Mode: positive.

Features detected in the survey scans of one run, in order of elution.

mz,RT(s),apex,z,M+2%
446.339,945,6.8e1,-,-
623.513,945,6.2e1,-,-
474.392,945,6.0e1,-,-
426.387,945,5.0e1,-,-
512.513,946,9.4e1,1,-
425.370,946,7.8e1,-,-
688.644,946,5.7e1,-,-
682.610,946,4.9e1,-,-
555.565,946,4.8e1,-,-
423.353,946,1.4e2,-,-
580.566,946,1.3e2,-,-
594.574,946,1.2e2,-,-
612.525,946,9.3e1,-,-
642.553,946,8.6e1,-,-
699.586,946,6.7e1,-,-
497.373,946,6.4e1,-,-
431.331,946,5.9e1,-,-
653.537,946,5.6e1,-,-
367.313,946,4.5e1,-,-
652.665,946,4.1e1,-,-
395.329,946,4.1e1,-,-
551.401,946,3.7e1,-,-
489.405,947,1.5e2,-,-
556.451,947,1.4e2,-,-
535.486,947,1.3e2,-,-
525.501,947,1.0e2,-,-
449.369,947,1.0e2,-,-
419.329,947,8.7e1,-,-
650.637,947,7.8e1,-,-
469.438,947,7.7e1,-,-
567.463,947,6.5e1,-,-
678.260,947,4.8e1,-,-
578.546,947,1.5e2,-,-
543.445,947,1.1e2,-,-
618.582,947,1.1e2,-,-
629.503,947,9.7e1,-,-
596.605,947,7.4e1,-,-
601.538,947,7.4e1,-,-
486.385,947,5.9e1,-,-
394.334,947,5.6e1,-,-
102.087,947,5.6e1,-,-
665.551,947,3.7e1,-,-
465.404,948,1.4e2,-,-
558.481,948,9.9e1,-,-
662.647,948,7.4e1,-,-
397.338,948,6.9e1,-,-
429.316,948,6.7e1,-,-
638.643,948,6.4e1,-,-
575.413,948,6.4e1,-,-
581.583,948,5.5e1,-,-
384.341,948,5.4e1,-,-
472.366,948,5.3e1,-,-
460.357,948,5.0e1,-,-
661.635,948,4.2e1,-,-
505.439,948,1.5e2,-,-
560.506,948,1.4e2,-,-
515.421,948,1.2e2,-,-
702.541,948,1.2e2,-,-
604.570,948,1.2e2,-,-
504.428,948,1.1e2,-,-
585.483,948,1.0e2,-,-
518.451,948,9.9e1,-,-
478.422,948,9.7e1,-,-
541.437,948,9.6e1,-,-
483.451,948,9.0e1,-,-
439.391,948,8.6e1,-,-
349.277,948,5.8e1,-,-
674.647,948,5.6e1,-,-
704.699,948,5.1e1,-,-
467.334,948,4.6e1,-,-
245.881,948,4.2e1,-,-
678.255,948,3.9e1,-,-
680.684,948,3.7e1,-,-
719.530,948,3.3e1,-,-
559.481,949,1.1e2,-,-
467.416,949,1.1e2,-,-
498.492,949,9.6e1,-,-
746.567,949,7.5e1,-,-
554.440,949,7.1e1,-,-
542.545,949,3.5e1,-,-
606.581,949,1.3e2,-,-
561.499,949,1.2e2,-,-
474.384,949,8.4e1,-,-
568.469,949,8.3e1,-,-
672.526,949,8.1e1,-,-
484.487,949,8.0e1,-,-
422.357,949,7.8e1,-,-
391.286,949,7.7e1,-,-
655.531,949,7.0e1,-,-
596.499,949,6.5e1,-,-
685.572,949,6.3e1,-,-
658.512,950,1.5e2,-,-
423.355,950,1.4e2,-,-
592.564,950,1.4e2,-,-
463.391,950,1.4e2,-,-
546.489,950,1.3e2,-,-
644.600,950,7.6e1,1,-
273.167,950,6.2e1,-,-
688.673,950,3.8e1,-,-
336.298,950,3.7e1,-,-
